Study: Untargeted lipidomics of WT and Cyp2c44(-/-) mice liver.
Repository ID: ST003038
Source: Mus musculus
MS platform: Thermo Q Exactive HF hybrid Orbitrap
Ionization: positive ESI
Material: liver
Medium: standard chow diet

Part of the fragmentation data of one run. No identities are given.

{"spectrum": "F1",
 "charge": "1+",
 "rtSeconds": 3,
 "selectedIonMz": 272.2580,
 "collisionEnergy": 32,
 "mz_values": [57.0700, 69.0697, 71.0855, 81.0698, 83.0855, 93.0698, 95.0854, 97.1009, 121.1007, 135.1166, 219.2104, 237.2210, 255.1222, 255.2315],
 "intensity_values": [86, 75, 52, 74, 56, 42, 55, 42, 44, 43, 95, 100, 44, 77]}

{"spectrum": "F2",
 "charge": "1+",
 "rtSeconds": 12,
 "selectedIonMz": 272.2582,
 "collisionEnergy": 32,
 "mz_values": [57.0700, 69.0698, 71.0854, 81.0698, 83.0854, 93.0698, 95.0854, 97.1012, 109.1008, 121.1009, 219.2106, 237.2213, 255.1227, 255.2323],
 "intensity_values": [98, 96, 56, 62, 63, 40, 57, 49, 45, 47, 83, 99, 47, 100]}

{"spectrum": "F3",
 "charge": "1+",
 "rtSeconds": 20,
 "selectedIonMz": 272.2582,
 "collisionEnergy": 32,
 "mz_values": [57.0700, 69.0698, 71.0855, 81.0698, 83.0854, 93.0700, 95.0853, 97.1012, 109.1007, 111.0442, 121.1010, 219.2110, 237.2217, 255.2316],
 "intensity_values": [100, 98, 60, 73, 79, 44, 70, 51, 55, 46, 63, 78, 95, 95]}

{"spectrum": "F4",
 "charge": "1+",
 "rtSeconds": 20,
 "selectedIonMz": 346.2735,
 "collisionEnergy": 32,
 "mz_values": [67.0541, 79.0543, 81.0696, 83.0853, 91.0542, 93.0697, 95.0851, 105.0695, 109.1009, 121.1012, 133.1006, 135.1166, 300.9860, 329.2465],
 "intensity_values": [63, 43, 96, 43, 53, 66, 73, 38, 55, 46, 40, 48, 38, 100]}

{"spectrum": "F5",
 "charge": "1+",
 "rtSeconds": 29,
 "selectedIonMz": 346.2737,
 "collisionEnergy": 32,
 "mz_values": [57.0699, 67.0542, 79.0540, 81.0696, 91.0540, 93.0698, 95.0854, 105.0697, 107.0852, 109.1011, 121.1008, 214.9235, 286.2810, 329.2473],
 "intensity_values": [46, 94, 53, 100, 53, 69, 76, 51, 69, 62, 66, 61, 50, 70]}

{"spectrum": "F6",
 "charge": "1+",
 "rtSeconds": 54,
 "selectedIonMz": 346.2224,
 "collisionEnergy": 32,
 "mz_values": [95.0854, 97.0647, 99.0441, 101.0596, 109.0646, 111.0807, 113.0594, 123.0803, 157.0856, 169.0857, 311.1853, 329.1578, 329.1957, 346.2271],
 "intensity_values": [26, 100, 72, 47, 28, 43, 77, 53, 22, 25, 24, 39, 37, 55]}

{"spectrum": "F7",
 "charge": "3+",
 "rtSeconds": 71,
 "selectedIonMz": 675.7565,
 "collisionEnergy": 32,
 "mz_values": [183.1488, 213.5412, 237.1349, 300.9950, 306.1926, 638.0613, 638.7282, 647.0634, 675.7546, 885.5320, 886.0324, 886.5407, 990.6025, 991.1038],
 "intensity_values": [3, 3, 3, 2, 2, 2, 2, 4, 100, 5, 3, 2, 4, 3]}

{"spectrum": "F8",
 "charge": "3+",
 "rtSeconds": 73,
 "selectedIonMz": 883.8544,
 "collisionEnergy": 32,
 "mz_values": [183.1485, 227.1021, 298.1395, 528.2396, 560.3234, 813.1333, 813.4670, 813.8007, 814.1337, 1061.6454, 1119.6368, 1219.6903, 1220.1848, 1221.6881],
 "intensity_values": [5, 5, 6, 8, 6, 69, 100, 62, 22, 5, 6, 8, 6, 7]}

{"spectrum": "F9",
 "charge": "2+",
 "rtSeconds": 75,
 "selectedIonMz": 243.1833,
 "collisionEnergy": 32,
 "mz_values": [62.0601, 81.0697, 85.0647, 102.0911, 123.1165, 193.1379, 193.6395, 202.1066, 215.1512, 243.1826, 302.1957, 303.1995, 345.2382, 424.3045],
 "intensity_values": [13, 9, 5, 79, 27, 30, 5, 6, 4, 100, 39, 4, 8, 7]}

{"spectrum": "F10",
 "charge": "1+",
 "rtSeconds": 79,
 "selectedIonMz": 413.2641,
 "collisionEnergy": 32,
 "mz_values": [80.9478, 82.9447, 84.0807, 90.9765, 112.0993, 156.0890, 185.1280, 209.0776, 210.0497, 216.9232, 218.9196, 226.9514, 346.0265, 413.2641],
 "intensity_values": [7, 7, 4, 6, 4, 2, 44, 2, 14, 5, 6, 2, 4, 100]}

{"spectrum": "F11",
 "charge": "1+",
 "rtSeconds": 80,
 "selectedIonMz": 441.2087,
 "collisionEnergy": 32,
 "mz_values": [90.9766, 100.9168, 102.0912, 121.0623, 123.0413, 137.0571, 139.0152, 169.9854, 181.0829, 237.1109, 237.9726, 305.9602, 311.1222, 373.2107],
 "intensity_values": [8, 9, 10, 11, 36, 23, 9, 100, 22, 12, 20, 56, 9, 13]}

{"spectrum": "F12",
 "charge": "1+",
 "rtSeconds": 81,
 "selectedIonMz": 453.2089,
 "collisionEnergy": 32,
 "mz_values": [96.9219, 112.8955, 123.0420, 181.0092, 202.9910, 209.0791, 248.8706, 249.0599, 300.9887, 316.9840, 338.9667, 385.0354, 385.1846, 453.2100],
 "intensity_values": [1, 5, 1, 36, 6, 2, 3, 3, 1, 8, 2, 1, 1, 100]}

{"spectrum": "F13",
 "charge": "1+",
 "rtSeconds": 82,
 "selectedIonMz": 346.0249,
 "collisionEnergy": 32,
 "mz_values": [97.0647, 99.0437, 123.0801, 169.0854, 185.0808, 210.0144, 210.0497, 311.1475, 329.1597, 346.0272],
 "intensity_values": [3, 2, 2, 3, 2, 2, 100, 2, 3, 3]}

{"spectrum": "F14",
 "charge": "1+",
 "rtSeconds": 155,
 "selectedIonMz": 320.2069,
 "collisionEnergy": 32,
 "mz_values": [55.0543, 59.0493, 69.0698, 71.0492, 73.0647, 85.0646, 95.0855, 97.0647, 99.0440, 101.0597, 113.0594, 115.0752, 123.0800, 320.2027],
 "intensity_values": [20, 35, 22, 27, 92, 24, 23, 77, 34, 54, 36, 32, 20, 100]}

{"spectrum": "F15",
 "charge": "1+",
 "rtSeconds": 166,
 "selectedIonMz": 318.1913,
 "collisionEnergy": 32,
 "mz_values": [69.0698, 83.0854, 95.0854, 97.0646, 99.0439, 101.0596, 109.1010, 113.0594, 115.0752, 123.0800, 151.1478, 157.0853, 283.1530, 301.1640],
 "intensity_values": [48, 24, 57, 100, 93, 57, 61, 54, 65, 33, 34, 46, 25, 37]}

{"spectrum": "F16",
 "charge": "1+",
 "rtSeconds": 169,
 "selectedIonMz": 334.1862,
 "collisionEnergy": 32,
 "mz_values": [59.0492, 69.0698, 81.0698, 95.0853, 97.0647, 99.0440, 101.0595, 109.0645, 111.0804, 113.0595, 115.0752, 123.0802, 169.0855, 334.1829],
 "intensity_values": [22, 32, 18, 30, 100, 34, 52, 26, 21, 50, 37, 29, 21, 61]}

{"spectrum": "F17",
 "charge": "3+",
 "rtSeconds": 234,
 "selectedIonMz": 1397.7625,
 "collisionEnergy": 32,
 "mz_values": [985.5463, 1392.7345, 1397.7516, 1495.8141, 1530.8196, 1531.3400, 1603.8944, 1604.3475, 1604.8514, 1605.3660, 1660.9033, 1661.4108, 1696.4244, 1696.9122],
 "intensity_values": [32, 34, 45, 29, 54, 37, 32, 100, 71, 49, 41, 36, 30, 50]}

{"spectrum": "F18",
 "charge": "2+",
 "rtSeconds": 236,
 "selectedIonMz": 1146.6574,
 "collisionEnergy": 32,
 "mz_values": [184.0728, 198.0884, 240.0991, 351.2162, 386.0608, 534.2806, 550.3276, 568.3397, 590.3127, 670.2769, 862.9943, 863.4905, 1146.6638, 1148.1632],
 "intensity_values": [77, 17, 7, 5, 6, 5, 9, 5, 7, 4, 4, 4, 100, 10]}

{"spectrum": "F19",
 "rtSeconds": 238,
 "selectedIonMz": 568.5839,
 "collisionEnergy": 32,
 "mz_values": [60.0808, 86.0963, 104.1069, 124.9996, 184.0728, 185.0765],
 "intensity_values": [4, 18, 2, 11, 100, 2]}

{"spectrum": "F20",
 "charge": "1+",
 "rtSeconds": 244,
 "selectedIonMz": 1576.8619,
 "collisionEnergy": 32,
 "mz_values": [119.0853, 129.0708, 131.0858, 133.1015, 385.2150, 385.2730, 385.3315, 386.2782, 526.1994, 526.2919, 526.3849],
 "intensity_values": [3, 2, 2, 3, 2, 94, 2, 3, 3, 100, 3]}

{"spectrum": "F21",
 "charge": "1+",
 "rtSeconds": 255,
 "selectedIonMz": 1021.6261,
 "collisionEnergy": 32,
 "mz_values": [86.0963, 104.1068, 124.9995, 184.0729, 520.3386, 521.3420],
 "intensity_values": [14, 2, 8, 100, 61, 2]}

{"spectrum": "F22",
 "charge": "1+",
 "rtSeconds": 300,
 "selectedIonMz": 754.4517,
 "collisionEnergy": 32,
 "mz_values": [60.0808, 86.0963, 124.9996, 184.0729, 222.0885, 670.4083, 686.4034, 704.4135, 754.4501],
 "intensity_values": [4, 16, 8, 100, 2, 4, 7, 7, 13]}

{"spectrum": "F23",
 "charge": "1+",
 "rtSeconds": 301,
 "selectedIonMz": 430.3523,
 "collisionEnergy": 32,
 "mz_values": [55.0543, 69.0698, 81.0698, 83.0854, 95.0854, 97.0647, 97.1011, 101.0597, 109.1011, 123.0804, 123.1166, 384.3457, 395.3160, 430.3570],
 "intensity_values": [32, 100, 37, 62, 58, 44, 41, 39, 77, 63, 52, 35, 50, 74]}

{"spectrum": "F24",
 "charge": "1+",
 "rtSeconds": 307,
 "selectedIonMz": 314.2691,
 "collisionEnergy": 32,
 "mz_values": [57.0700, 67.0542, 69.0698, 71.0854, 81.0698, 83.0854, 85.1011, 95.0854, 109.1011, 183.1739, 251.2367, 279.2314, 296.2941, 297.2422],
 "intensity_values": [32, 8, 11, 22, 13, 12, 13, 24, 16, 10, 13, 35, 10, 100]}

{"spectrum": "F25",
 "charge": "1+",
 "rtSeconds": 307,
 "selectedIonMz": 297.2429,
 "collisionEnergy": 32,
 "mz_values": [57.0700, 69.0698, 71.0854, 81.0698, 83.0854, 95.0854, 97.0646, 109.1010, 121.1009, 123.0801, 135.1164, 251.2364, 279.2311, 297.2450],
 "intensity_values": [34, 40, 21, 33, 26, 50, 23, 48, 28, 25, 21, 25, 100, 58]}

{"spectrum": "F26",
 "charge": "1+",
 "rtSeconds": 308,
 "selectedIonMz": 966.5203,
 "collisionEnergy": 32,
 "mz_values": [86.0963, 104.1068, 124.9996, 184.0729, 704.4132, 966.5179],
 "intensity_values": [21, 2, 11, 100, 3, 25]}

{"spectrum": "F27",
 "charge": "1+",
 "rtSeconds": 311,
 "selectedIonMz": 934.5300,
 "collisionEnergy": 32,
 "mz_values": [86.0963, 104.1068, 124.9996, 184.0729, 744.4461, 916.5167, 934.5302],
 "intensity_values": [20, 3, 11, 100, 2, 3, 28]}

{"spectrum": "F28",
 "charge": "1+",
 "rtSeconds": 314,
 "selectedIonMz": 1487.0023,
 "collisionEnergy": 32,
 "mz_values": [104.1068, 124.9996, 184.0728, 478.3278, 496.3383, 991.6722, 992.6751, 1487.0050],
 "intensity_values": [44, 8, 63, 10, 40, 100, 5, 3]}

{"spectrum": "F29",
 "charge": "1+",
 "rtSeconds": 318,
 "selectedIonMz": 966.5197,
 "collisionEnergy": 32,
 "mz_values": [86.0963, 104.1069, 124.9995, 184.0729, 632.3926, 646.4087, 704.4140, 966.5185],
 "intensity_values": [21, 2, 12, 100, 7, 3, 2, 27]}

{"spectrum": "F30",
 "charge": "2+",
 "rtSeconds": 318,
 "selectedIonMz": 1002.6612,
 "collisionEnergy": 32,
 "mz_values": [184.0729, 198.0879, 459.2470, 478.3272, 496.3389, 497.3441, 518.3185, 991.6737, 992.6751, 1002.6588, 1013.6559, 1014.6528, 1015.6334, 1902.1742],
 "intensity_values": [58, 6, 11, 13, 30, 6, 12, 17, 8, 100, 15, 6, 5, 5]}

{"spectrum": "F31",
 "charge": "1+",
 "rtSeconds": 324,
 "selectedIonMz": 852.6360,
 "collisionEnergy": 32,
 "mz_values": [67.0542, 69.0698, 81.0699, 83.0854, 95.0854, 97.1010, 184.0728, 300.9862, 309.2784, 310.2824, 368.3518, 369.3558],
 "intensity_values": [2, 6, 2, 3, 3, 2, 7, 2, 50, 2, 100, 5]}

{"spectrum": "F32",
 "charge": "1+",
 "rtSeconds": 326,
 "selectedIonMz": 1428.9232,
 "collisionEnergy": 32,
 "mz_values": [104.1067, 124.9992, 184.0730, 213.1239, 300.9778, 301.0105, 504.3424, 522.3541, 523.3586],
 "intensity_values": [30, 5, 45, 8, 4, 2, 8, 100, 4]}

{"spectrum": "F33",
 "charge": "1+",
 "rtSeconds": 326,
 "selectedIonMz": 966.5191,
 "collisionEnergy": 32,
 "mz_values": [86.0963, 124.9995, 184.0728, 580.3596, 632.3925, 646.4076, 966.5183],
 "intensity_values": [21, 13, 100, 3, 9, 4, 25]}

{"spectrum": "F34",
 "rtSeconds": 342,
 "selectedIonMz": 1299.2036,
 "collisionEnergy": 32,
 "mz_values": [413.1790, 454.2284, 498.2375, 499.2416, 613.2646, 714.3127, 715.3141, 783.3329, 806.4200, 884.3794, 1070.4576, 1071.4586, 1294.0435, 1296.8009],
 "intensity_values": [23, 60, 95, 25, 37, 100, 35, 33, 37, 30, 52, 34, 31, 27]}

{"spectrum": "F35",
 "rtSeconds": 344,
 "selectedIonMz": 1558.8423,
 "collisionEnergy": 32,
 "mz_values": [454.2261, 498.2363, 499.2346, 613.2631, 714.3216, 715.3132, 783.3357, 806.4141, 884.3837, 1070.4666, 1071.4623, 1527.5883, 1552.7933, 1553.2340],
 "intensity_values": [84, 91, 32, 38, 100, 53, 57, 52, 42, 98, 46, 50, 75, 38]}

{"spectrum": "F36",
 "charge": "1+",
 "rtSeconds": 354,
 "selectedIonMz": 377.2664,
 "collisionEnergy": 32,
 "mz_values": [377.1510, 377.2653, 377.3772],
 "intensity_values": [1, 100, 1]}

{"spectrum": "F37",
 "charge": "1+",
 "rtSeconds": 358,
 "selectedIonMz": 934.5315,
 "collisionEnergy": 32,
 "mz_values": [86.0963, 124.9995, 184.0728, 672.4235, 686.4398, 934.5275],
 "intensity_values": [20, 12, 100, 9, 6, 18]}

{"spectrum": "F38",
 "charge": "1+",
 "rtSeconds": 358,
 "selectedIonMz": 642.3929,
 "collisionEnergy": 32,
 "mz_values": [148.0064, 159.0777, 164.0011, 165.0090, 191.9961, 192.0561, 251.0697, 299.0821, 414.3089, 539.3267, 555.3223, 568.3539, 583.3142, 642.3912],
 "intensity_values": [4, 7, 8, 3, 13, 34, 5, 6, 4, 4, 55, 10, 2, 100]}

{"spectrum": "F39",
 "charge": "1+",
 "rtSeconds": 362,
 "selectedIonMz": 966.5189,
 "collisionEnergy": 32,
 "mz_values": [86.0963, 124.9995, 184.0728, 580.3601, 626.3652, 770.4075, 842.4317, 966.5163],
 "intensity_values": [21, 12, 100, 12, 3, 2, 7, 24]}

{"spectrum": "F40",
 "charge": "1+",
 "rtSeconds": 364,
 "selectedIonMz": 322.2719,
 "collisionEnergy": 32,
 "mz_values": [322.1295, 322.1792, 322.2004, 322.2714, 322.3602],
 "intensity_values": [1, 1, 1, 100, 1]}

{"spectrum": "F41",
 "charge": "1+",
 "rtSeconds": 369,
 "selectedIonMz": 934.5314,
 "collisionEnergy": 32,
 "mz_values": [71.0728, 86.0963, 104.1069, 124.9995, 184.0728, 580.3605, 626.3659, 934.5272],
 "intensity_values": [2, 22, 2, 12, 100, 10, 3, 26]}

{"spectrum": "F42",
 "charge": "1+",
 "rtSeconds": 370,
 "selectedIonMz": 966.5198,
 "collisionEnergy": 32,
 "mz_values": [71.0729, 86.0963, 124.9995, 184.0728, 580.3604, 626.3669, 770.4105, 842.4305, 966.5148],
 "intensity_values": [2, 21, 12, 100, 12, 3, 3, 7, 22]}

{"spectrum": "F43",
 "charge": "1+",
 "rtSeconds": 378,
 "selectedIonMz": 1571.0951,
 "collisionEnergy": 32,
 "mz_values": [116.5209, 124.9995, 184.0728, 185.0760, 506.3595, 507.3620, 524.3697, 525.3730, 1047.7352, 1048.7373, 1049.7325],
 "intensity_values": [3, 10, 81, 5, 9, 4, 38, 18, 53, 100, 4]}

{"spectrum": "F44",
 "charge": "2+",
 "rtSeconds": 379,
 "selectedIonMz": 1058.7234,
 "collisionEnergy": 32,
 "mz_values": [184.0729, 198.0883, 487.2783, 506.3593, 524.3699, 525.3721, 538.3856, 546.3505, 1047.7350, 1048.7375, 1058.7192, 1069.7151, 1070.7140, 1071.6951],
 "intensity_values": [53, 5, 10, 12, 27, 6, 6, 13, 21, 8, 100, 16, 7, 9]}

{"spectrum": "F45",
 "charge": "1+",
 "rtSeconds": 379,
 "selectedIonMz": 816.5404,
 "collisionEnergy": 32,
 "mz_values": [60.0808, 86.0963, 104.1068, 124.9995, 184.0728, 816.5390],
 "intensity_values": [5, 22, 3, 13, 100, 27]}

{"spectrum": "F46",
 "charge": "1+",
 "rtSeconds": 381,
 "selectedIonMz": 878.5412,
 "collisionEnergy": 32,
 "mz_values": [86.0962, 104.1068, 124.9995, 184.0728, 646.4081, 660.4235, 695.4850, 718.4299, 878.5422],
 "intensity_values": [21, 2, 12, 100, 8, 4, 3, 3, 21]}

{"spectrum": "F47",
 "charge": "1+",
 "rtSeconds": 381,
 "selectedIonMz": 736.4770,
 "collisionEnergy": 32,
 "mz_values": [60.0808, 86.0963, 124.9996, 184.0729, 686.4398, 687.4427, 736.4774],
 "intensity_values": [4, 20, 11, 100, 36, 3, 4]}

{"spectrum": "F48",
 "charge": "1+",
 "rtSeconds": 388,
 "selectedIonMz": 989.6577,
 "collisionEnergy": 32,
 "mz_values": [81.0698, 95.0854, 155.0102, 184.0730, 310.3101, 336.3257, 341.3044, 367.3200, 464.3131, 482.3228, 483.3268, 490.3278, 508.3384, 509.3401],
 "intensity_values": [4, 5, 4, 6, 5, 4, 42, 37, 11, 71, 3, 12, 100, 4]}

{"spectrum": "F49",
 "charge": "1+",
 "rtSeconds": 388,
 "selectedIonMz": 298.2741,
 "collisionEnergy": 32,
 "mz_values": [69.0697, 81.0696, 123.0805, 136.0614, 280.2331, 298.2776],
 "intensity_values": [94, 91, 66, 90, 100, 69]}

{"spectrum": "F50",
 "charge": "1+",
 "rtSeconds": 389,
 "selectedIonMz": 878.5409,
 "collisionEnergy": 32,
 "mz_values": [86.0963, 104.1069, 124.9995, 184.0729, 594.3762, 646.4081, 660.4240, 695.4858, 878.5445],
 "intensity_values": [19, 2, 10, 100, 3, 6, 3, 3, 21]}

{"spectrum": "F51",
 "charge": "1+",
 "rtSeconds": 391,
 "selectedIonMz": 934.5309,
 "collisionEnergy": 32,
 "mz_values": [86.0963, 124.9995, 184.0728, 580.3602, 626.3660, 698.3890, 770.4094, 934.5287],
 "intensity_values": [21, 12, 100, 13, 3, 2, 8, 24]}

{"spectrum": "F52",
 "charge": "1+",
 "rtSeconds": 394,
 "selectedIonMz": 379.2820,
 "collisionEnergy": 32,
 "mz_values": [214.2961, 379.2812],
 "intensity_values": [1, 100]}

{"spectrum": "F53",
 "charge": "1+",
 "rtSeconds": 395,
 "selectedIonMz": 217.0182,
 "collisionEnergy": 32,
 "mz_values": [93.0696, 97.0647, 109.1007, 119.0856, 121.1008, 123.0802, 133.1013, 135.1163, 157.1004, 159.1168, 175.1109, 175.1476, 199.1474, 217.0180],
 "intensity_values": [4, 6, 3, 3, 5, 5, 4, 3, 3, 5, 5, 3, 4, 100]}

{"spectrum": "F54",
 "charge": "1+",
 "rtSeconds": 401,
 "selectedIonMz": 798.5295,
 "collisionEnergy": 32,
 "mz_values": [60.0808, 86.0963, 104.1068, 109.1010, 124.9995, 184.0728, 185.0762, 615.4236, 739.4161, 762.5089, 780.5195],
 "intensity_values": [5, 25, 2, 2, 12, 100, 3, 14, 4, 3, 7]}

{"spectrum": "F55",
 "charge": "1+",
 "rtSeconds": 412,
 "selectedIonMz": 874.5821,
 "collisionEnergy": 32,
 "mz_values": [71.0729, 81.0698, 86.0963, 95.0854, 104.1068, 124.9996, 184.0729, 185.0765, 506.3588, 601.5184, 856.5716, 874.5824],
 "intensity_values": [2, 2, 23, 2, 3, 13, 100, 3, 5, 2, 4, 29]}

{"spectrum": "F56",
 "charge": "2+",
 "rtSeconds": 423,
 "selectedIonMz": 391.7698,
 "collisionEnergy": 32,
 "mz_values": [57.0700, 69.0697, 71.0854, 81.0697, 93.0698, 95.0855, 135.0801, 149.0231, 167.0335, 179.1429, 261.2212, 321.2605, 321.7622, 349.2731],
 "intensity_values": [28, 9, 35, 9, 9, 10, 59, 100, 17, 9, 10, 88, 33, 11]}

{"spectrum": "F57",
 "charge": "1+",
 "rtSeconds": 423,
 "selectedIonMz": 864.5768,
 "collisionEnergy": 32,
 "mz_values": [60.0808, 67.0542, 71.0855, 81.0698, 86.0963, 95.0854, 124.9995, 184.0728, 341.3044, 479.3718, 491.3729, 681.5056, 846.5638, 864.5721],
 "intensity_values": [4, 3, 4, 3, 21, 4, 11, 100, 9, 4, 6, 8, 6, 27]}

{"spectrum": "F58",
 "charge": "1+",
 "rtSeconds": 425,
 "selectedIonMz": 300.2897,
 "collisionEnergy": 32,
 "mz_values": [57.0700, 67.0541, 69.0697, 71.0853, 81.0697, 95.0852, 97.0647, 109.0645, 109.1012, 179.1059, 240.2403, 282.2790, 283.1532, 300.2925],
 "intensity_values": [42, 26, 36, 26, 42, 41, 25, 25, 36, 23, 22, 99, 37, 100]}

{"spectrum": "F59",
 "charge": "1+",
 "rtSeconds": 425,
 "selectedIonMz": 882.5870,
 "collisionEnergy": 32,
 "mz_values": [71.0729, 86.0963, 104.1069, 124.9995, 184.0729, 185.0764, 699.5154, 864.5757, 882.5845],
 "intensity_values": [2, 25, 3, 14, 100, 3, 4, 6, 35]}

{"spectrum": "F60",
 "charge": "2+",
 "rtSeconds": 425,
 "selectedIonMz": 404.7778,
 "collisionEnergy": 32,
 "mz_values": [57.0700, 67.0542, 69.0698, 81.0698, 95.0855, 99.0439, 109.1011, 123.0801, 179.1429, 261.2211, 331.2625, 334.2681, 334.7699, 349.2734],
 "intensity_values": [4, 9, 6, 12, 10, 5, 6, 5, 9, 10, 7, 100, 34, 16]}
